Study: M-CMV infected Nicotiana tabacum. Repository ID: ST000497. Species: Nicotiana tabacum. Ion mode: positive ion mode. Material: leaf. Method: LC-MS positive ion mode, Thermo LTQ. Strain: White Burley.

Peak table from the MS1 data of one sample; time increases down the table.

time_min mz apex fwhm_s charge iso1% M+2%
3.16 100.0 1.4e4 25 - - -
3.16 128.1 1.1e4 5 - - -
3.17 432.2 7.0e4 2 1 23 -
3.17 295.8 5.1e4 5 - - -
3.17 553.0 1.5e4 4 - - -
3.17 231.2 1.3e4 7 - - -
3.17 335.2 1.2e4 2 - - -
3.18 324.3 2.4e4 3 - - -
3.18 323.3 2.1e4 3 - - -
3.18 309.2 1.8e4 4 - - -
3.18 431.5 1.7e4 4 - - -
3.18 366.3 1.7e4 2 - - -
3.18 329.6 1.5e4 3 - - -
3.18 371.3 1.3e4 3 - - -
3.19 400.3 4.4e4 2 1 35 22
3.19 405.3 1.2e4 2 - - -
3.19 554.0 5.9e4 2 1 26 -
3.19 260.2 2.0e4 4 - - -
3.19 461.9 1.3e4 7 - - -
3.21 354.2 1.2e4 4 - - -
3.21 448.4 3.5e4 3 - - -
3.21 516.8 2.4e4 3 1 55 -
3.21 538.1 1.7e4 3 - - -
3.22 171.1 3.9e4 11 - - -
3.22 161.0 3.3e4 35 - - -
3.22 156.0 3.0e4 3 - - -
3.22 726.5 2.5e4 2 1 40 -
3.22 299.2 2.0e4 3 - - -
3.22 276.1 1.7e4 2 - - -
3.22 319.1 1.3e4 3 - - -
3.23 540.1 3.6e4 2 1 46 -
3.23 511.5 3.4e4 3 1 24 -
3.23 138.1 2.6e4 15 - - -
3.23 378.8 2.5e4 2 - - -
3.23 262.2 1.8e4 3 - - -
3.23 359.3 1.7e4 2 - - -
3.23 434.3 1.6e4 5 - - -
3.23 685.7 1.5e4 2 - - -
3.23 290.0 1.3e4 5 - - -
3.24 347.3 3.8e4 2 - - -
3.24 700.1 1.9e4 2 1 47 -
3.24 346.3 1.7e4 2 - - -
3.24 300.2 1.6e4 4 - - -
3.25 210.1 5.4e4 4 - - -
3.25 348.3 2.2e4 5 - - -
3.25 386.0 1.6e4 2 - - -
3.25 400.1 1.4e4 3 - - -
3.26 190.1 2.5e4 4 - - -
3.26 271.2 6.5e4 2 - - -
3.26 172.1 6.1e4 3 - - -
3.26 189.1 4.0e4 4 - - -
3.26 492.1 3.0e4 2 1 37 -
3.26 269.1 1.6e4 3 - - -
3.26 497.4 1.3e4 6 - - -
3.26 292.3 1.2e4 6 - - -
3.26 293.2 1.1e4 3 - - -
3.27 194.1 3.5e4 19 - - -
3.27 685.6 2.9e4 3 1 57 -
3.27 503.2 1.3e4 6 - - -
3.28 520.4 5.2e4 2 1 23 -
3.28 295.4 4.9e4 5 - - -
3.28 296.2 5.7e4 2 1 33 -
3.28 240.1 5.6e4 2 - - -
3.28 540.2 2.8e4 2 - - -
3.28 226.2 2.5e4 4 - - -
3.28 516.3 1.8e4 2 - - -
3.28 294.6 1.8e4 4 - - -
3.28 324.2 1.7e4 3 - - -
3.28 231.2 1.6e4 6 - - -
3.28 539.4 1.2e4 3 - - -
3.29 268.2 4.7e4 2 - - -
3.29 404.2 4.0e4 2 - - -
3.29 257.1 2.2e4 2 - - -
3.29 458.7 2.2e4 3 - - -
3.29 481.3 1.6e4 2 - - -
3.29 273.2 1.4e4 3 - - -
3.29 519.2 1.3e4 8 - - -
3.29 258.0 1.3e4 10 - - -
3.29 341.2 1.2e4 3 - - -
3.30 159.1 6.9e4 3 - - -
3.30 219.1 4.0e4 2 - - -
3.30 250.2 1.5e4 2 - - -
3.30 644.2 1.2e4 2 - - -
3.31 462.5 3.2e4 2 - - -
3.31 463.5 2.8e4 2 1 43 -
3.31 309.3 1.8e4 7 - - -
3.31 313.3 1.6e4 2 - - -
3.32 288.3 4.8e4 2 - - -
3.32 379.3 2.5e4 3 - - -
3.32 380.3 1.1e4 5 - - -
3.33 362.2 1.3e4 3 - - -
3.33 343.2 4.7e4 2 - - -
3.33 337.3 2.2e4 2 - - -
3.33 254.1 1.5e4 2 - - -
3.33 406.3 1.2e4 4 - - -
3.34 307.3 3.5e4 3 1 20 -
3.35 726.4 3.5e4 2 - - -
3.35 688.3 3.3e4 2 1 36 -
3.35 223.2 1.8e4 14 - - -
3.35 222.1 1.8e4 5 - - -
3.35 296.8 1.3e4 4 - - -
3.36 315.3 2.0e4 2 - - -
3.36 294.2 1.9e4 4 - - -
3.36 245.2 1.2e4 20 - - -
3.38 564.5 4.7e4 1 1 23 13
3.38 268.1 2.8e4 2 - - -
3.38 262.2 2.3e4 2 - - -
3.38 255.3 1.4e4 3 - - -
3.38 243.1 1.3e4 4 - - -
3.39 343.3 2.8e4 2 - - -
3.39 229.1 2.5e4 2 - - -
3.39 230.1 1.6e4 4 - - -
3.39 344.3 1.3e4 6 - - -
3.39 257.1 1.2e4 5 - - -
3.39 431.2 1.1e4 2 - - -
3.39 105.2 6.4e4 4 - - -
3.39 118.9 2.7e4 22 - - -
3.39 430.2 1.2e4 3 - - -
3.40 519.0 2.0e4 3 - - -
3.40 685.6 1.8e4 3 - - -
3.40 837.7 1.6e4 4 1 53 -
3.40 686.6 1.5e4 2 - - -
3.40 329.3 1.4e4 4 - - -
3.40 406.0 1.1e4 4 - - -
3.41 538.1 4.5e4 2 1 29 20
3.41 535.7 3.1e4 2 - - -
3.41 543.4 1.4e4 3 - - -
3.41 394.9 1.3e4 8 - - -
3.41 370.3 1.2e4 13 - - -
3.42 246.0 2.0e4 6 - - -
3.42 552.3 1.4e4 3 1 42 -
3.42 228.2 1.3e4 11 - - -
3.42 426.6 1.1e4 3 - - -
3.42 718.1 3.3e4 4 1 53 10
3.42 148.0 2.4e4 20 - - -
3.42 412.4 1.1e4 4 - - -
3.43 297.0 1.2e4 7 - - -
3.44 298.1 5.6e4 2 1 24 -
3.44 94.2 4.1e4 15 - - -
3.44 129.0 2.2e4 21 - - -
3.44 211.0 2.0e4 6 - - -
3.44 312.3 1.7e4 2 - - -
3.44 80.2 1.7e4 10 - - -
3.44 89.1 1.5e4 36 - - -
3.44 536.2 1.3e4 7 - - -
3.44 270.2 1.3e4 5 - - -
3.44 283.2 1.2e4 2 - - -
3.44 303.4 5.4e4 3 - - -
3.44 183.0 5.0e4 3 - - -
3.44 173.1 4.9e4 3 - - -
3.44 302.2 2.5e4 3 - - -
3.44 224.1 2.2e4 4 - - -
3.44 325.3 1.7e4 2 - - -
3.44 443.0 1.5e4 3 - - -
3.44 313.9 1.5e4 4 - - -
3.46 174.1 2.0e4 21 - - -
3.47 214.0 3.7e4 2 - - -
3.47 192.1 3.5e4 4 - - -
3.47 608.4 2.0e4 3 - - -
3.47 175.1 1.5e4 5 - - -
3.47 358.4 1.3e4 2 - - -
3.48 313.3 2.8e4 3 - - -
3.48 176.1 2.1e4 6 - - -
3.48 146.1 1.9e4 22 - - -
3.48 158.1 1.6e4 22 - - -
3.48 608.6 1.4e4 2 - - -
3.48 379.3 3.8e4 2 - - -
3.48 378.1 3.7e4 2 - - -
3.48 377.3 2.0e4 3 - - -
3.48 383.4 1.8e4 2 - - -
3.50 538.1 4.3e4 2 1 27 -
3.50 292.2 3.9e4 2 - - -
3.50 232.0 2.5e4 8 - - -
3.50 272.3 2.1e4 3 - - -
3.50 293.2 1.5e4 2 - - -
3.50 347.3 1.4e4 5 - - -
3.50 271.4 1.2e4 5 - - -
3.51 86.3 3.0e4 9 - - -
3.51 157.1 2.1e4 48 - - -
3.51 128.1 1.6e4 5 - - -
3.52 326.2 5.0e4 2 1 19 -
3.52 361.3 1.5e4 5 - - -
3.52 461.9 1.1e4 6 - - -
3.53 305.2 3.5e4 16 - - -
3.53 213.1 2.4e4 6 - - -
3.53 350.1 1.3e4 2 - - -
3.54 394.4 2.3e4 2 - - -
3.54 395.3 2.0e4 3 1 37 21
3.54 310.2 1.3e4 5 - - -
3.54 453.5 1.3e4 2 - - -
3.55 667.7 3.8e4 2 1 47 -
3.55 286.3 2.3e4 5 - - -
3.55 470.1 1.7e4 2 - - -
3.55 471.0 1.2e4 2 - - -
3.55 665.2 1.2e4 2 - - -
3.55 569.7 5.3e4 3 1 38 -
3.55 335.3 3.2e4 2 - - -
3.56 292.3 2.7e4 2 - - -
3.56 486.5 1.4e4 4 - - -
3.56 485.4 1.3e4 2 - - -
3.57 344.4 6.0e4 2 1 29 -
3.57 518.2 3.3e4 4 - - -
3.57 178.1 2.2e4 4 - - -
3.58 330.1 2.7e4 2 - - -
3.58 299.2 2.5e4 2 - - -
3.58 312.2 1.8e4 6 - - -
3.58 510.5 1.6e4 4 - - -
3.58 447.1 5.8e4 4 - - -
3.58 355.2 2.1e4 2 - - -
3.58 339.3 2.1e4 3 - - -
3.59 448.1 5.4e4 2 - - -
3.59 517.2 4.2e4 3 - - -
3.59 342.6 3.9e4 3 - - -
3.59 411.4 2.7e4 2 - - -
3.59 226.1 2.6e4 9 - - -
3.59 466.6 2.4e4 2 - - -
3.59 338.2 2.3e4 4 - - -
3.59 270.1 2.1e4 2 - - -
3.59 241.1 1.9e4 2 - - -
3.59 519.2 1.8e4 5 - - -
3.59 271.2 1.7e4 16 - - -
3.59 461.9 1.5e4 2 - - -
3.59 313.3 1.5e4 3 - - -
3.59 818.5 1.4e4 3 - - -
3.59 387.3 1.4e4 4 - - -
3.59 265.3 1.3e4 3 - - -
3.59 320.4 1.3e4 4 - - -
3.59 314.2 1.2e4 2 - - -
3.59 468.7 1.1e4 3 - - -
3.59 233.1 6.9e4 2 - - -
3.59 596.4 5.9e4 4 - - -
3.59 82.9 5.7e4 5 - - -
3.59 227.9 4.9e4 2 - - -
3.59 415.3 4.9e4 2 - - -
3.59 316.2 4.3e4 2 - - -
3.59 593.4 3.9e4 2 - - -
3.59 227.1 3.3e4 3 - - -
3.59 418.5 3.1e4 2 1 40 -
3.59 416.3 3.1e4 2 - - -
3.59 417.4 3.0e4 4 - - -
3.59 406.1 2.8e4 3 - - -
3.59 617.4 2.6e4 3 1 39 -
3.59 614.1 2.1e4 2 - - -
3.59 760.1 2.0e4 4 - - -
3.59 319.4 1.9e4 2 - - -
3.59 497.2 1.8e4 2 - - -
3.59 353.4 1.8e4 2 - - -
3.59 283.2 1.8e4 3 - - -
3.59 858.5 1.7e4 3 - - -
3.59 318.3 1.5e4 4 - - -
3.59 727.2 1.5e4 2 - - -
3.59 365.2 1.5e4 2 - - -
3.59 474.4 1.5e4 2 - - -
3.59 346.2 1.5e4 2 - - -
3.59 452.1 1.4e4 4 - - -
3.59 771.8 1.3e4 2 - - -
3.59 427.4 1.2e4 4 - - -
3.59 267.4 1.2e4 4 - - -
3.59 293.2 1.2e4 6 - - -
3.59 502.2 1.2e4 3 - - -
3.60 597.1 7.0e4 2 1 47 25
3.60 235.0 6.6e4 2 - - -
3.60 413.2 5.7e4 2 1 31 -
3.60 595.2 5.2e4 2 - - -
3.60 449.0 4.5e4 3 - - -
3.60 165.1 4.1e4 8 - - -
3.60 414.0 3.1e4 2 - - -
3.60 331.2 3.0e4 3 - - -
3.60 407.5 3.0e4 2 - - -
3.60 332.2 3.0e4 3 - - -
3.60 254.0 2.6e4 3 - - -
3.60 209.2 2.3e4 2 - - -
3.60 256.2 2.3e4 3 - - -
3.60 412.5 2.2e4 3 - - -
3.60 599.8 2.2e4 2 - - -
3.60 358.4 2.1e4 3 - - -
3.60 408.5 2.0e4 3 - - -
3.60 565.7 2.0e4 2 - - -
3.60 333.3 1.8e4 2 - - -
3.60 229.0 1.6e4 4 - - -
3.60 317.2 1.6e4 3 - - -
3.60 512.7 1.5e4 3 - - -
3.60 430.4 1.5e4 4 - - -
3.60 437.0 1.4e4 4 - - -
3.60 354.2 1.3e4 4 - - -
3.60 431.4 1.3e4 2 - - -
3.61 359.3 6.4e4 2 - - -
3.61 445.2 3.6e4 3 - - -
3.61 337.3 3.4e4 2 - - -
3.61 609.0 2.5e4 2 - - -
3.61 603.1 1.9e4 2 1 46 -
3.61 504.2 1.8e4 2 - - -
3.61 399.2 1.5e4 3 - - -
3.61 371.3 1.5e4 2 - - -
3.61 643.8 1.4e4 2 - - -
3.61 674.6 1.3e4 3 - - -
3.61 374.3 1.2e4 3 - - -
3.61 498.1 1.2e4 2 - - -
3.62 240.2 2.4e4 4 - - -
3.62 340.3 2.4e4 2 - - -
3.62 616.4 2.3e4 4 - - -
3.62 268.4 2.0e4 2 - - -
3.62 468.1 1.7e4 3 - - -
3.62 457.9 1.5e4 3 - - -
3.62 759.1 1.4e4 3 - - -
3.62 714.4 1.4e4 4 - - -
3.62 440.7 1.2e4 6 - - -
3.62 140.2 3.6e4 2 - - -
3.62 157.1 2.7e4 24 - - -
3.62 405.2 2.7e4 4 - - -
3.62 409.3 1.8e4 2 - - -
3.62 298.1 1.7e4 2 - - -
3.62 341.2 1.6e4 4 - - -
3.62 329.3 1.5e4 5 - - -
3.62 286.1 1.5e4 2 - - -
3.62 289.0 1.5e4 2 - - -
3.62 311.3 1.4e4 4 - - -
3.62 474.0 1.2e4 4 - - -
3.62 482.5 1.2e4 4 - - -
3.62 762.1 1.2e4 3 - - -
3.63 98.8 3.2e4 92 - - -
3.63 309.1 1.9e4 4 - - -
3.63 296.8 1.5e4 4 - - -
3.64 357.4 3.6e4 3 - - -
3.64 700.3 3.4e4 2 1 52 -
3.64 348.3 1.2e4 2 - - -
3.64 242.1 3.0e4 2 - - -
3.64 225.2 3.0e4 2 - - -
3.65 343.3 3.1e4 3 - - -
3.65 344.3 1.9e4 3 - - -
3.66 174.1 6.2e4 2 - - -
3.66 299.2 4.0e4 2 - - -
3.66 327.3 2.4e4 2 - - -
3.66 410.5 1.9e4 2 - - -
3.66 300.3 1.9e4 3 - - -
3.66 175.1 1.4e4 11 - - -
3.67 144.1 1.9e4 26 - - -
3.67 336.1 1.7e4 3 - - -
3.67 459.5 1.6e4 7 - - -
3.67 334.2 1.4e4 4 - - -
3.68 518.6 1.6e4 4 - - -
3.68 108.0 1.2e4 35 - - -
3.68 519.2 5.0e4 3 1 36 10
3.68 388.2 2.9e4 3 - - -
3.68 208.1 2.8e4 3 - - -
3.68 224.0 2.0e4 8 - - -
3.68 178.1 1.8e4 5 - - -
3.68 325.3 1.8e4 3 - - -
3.68 411.4 1.2e4 3 - - -
3.68 478.4 1.1e4 3 - - -
3.69 378.3 4.2e4 2 - - -
3.69 823.3 2.7e4 2 1 45 -
3.69 446.3 1.5e4 3 - - -
3.69 359.4 1.5e4 3 - - -
3.69 460.5 1.3e4 6 - - -
3.69 354.2 1.3e4 3 - - -
3.70 379.3 6.3e4 2 1 24 -
3.70 306.4 3.5e4 3 - - -
3.70 686.3 2.3e4 3 1 47 29
3.70 377.3 1.9e4 2 - - -
3.70 534.4 1.6e4 3 1 30 -
3.70 307.3 1.6e4 3 - - -
3.70 273.2 1.5e4 6 - - -
3.70 346.2 1.3e4 2 - - -
3.70 403.5 1.1e4 2 - - -
3.71 145.1 3.3e4 6 - - -
3.71 469.3 1.9e4 3 1 49 -
3.71 511.5 1.5e4 2 1 53 -
3.71 290.1 1.2e4 5 - - -
3.71 308.2 1.2e4 5 - - -
3.71 162.1 3.8e4 5 - - -
3.71 468.5 3.0e4 2 1 43 -
3.71 231.9 1.5e4 6 - - -
3.71 386.2 1.2e4 5 - - -
3.73 105.2 6.6e4 6 - - -
3.73 124.0 5.3e4 34 - - -
3.73 317.3 1.3e4 5 - - -
3.73 319.3 1.3e4 2 - - -
3.74 177.1 1.2e4 3 - - -
3.74 276.2 1.1e4 3 - - -
3.74 387.4 4.8e4 3 - - -
3.74 148.0 2.4e4 60 - - -
3.74 330.2 1.9e4 3 - - -
3.74 461.6 1.4e4 9 - - -
3.75 388.0 6.4e4 2 1 26 13
3.75 294.1 3.1e4 2 - - -
3.75 365.3 1.7e4 3 - - -
3.75 370.3 1.6e4 3 - - -
3.75 455.3 1.4e4 2 - - -
3.75 761.2 1.2e4 3 - - -
3.75 504.2 1.2e4 2 - - -
3.75 154.1 1.2e4 12 - - -
3.75 440.5 1.1e4 5 - - -
3.76 401.0 3.0e4 4 - - -
3.76 176.1 2.5e4 7 - - -
3.76 874.9 1.9e4 2 - - -
3.76 272.0 1.7e4 10 - - -
3.76 821.3 1.7e4 2 - - -
3.76 453.3 1.3e4 3 - - -
3.76 472.1 1.2e4 3 - - -
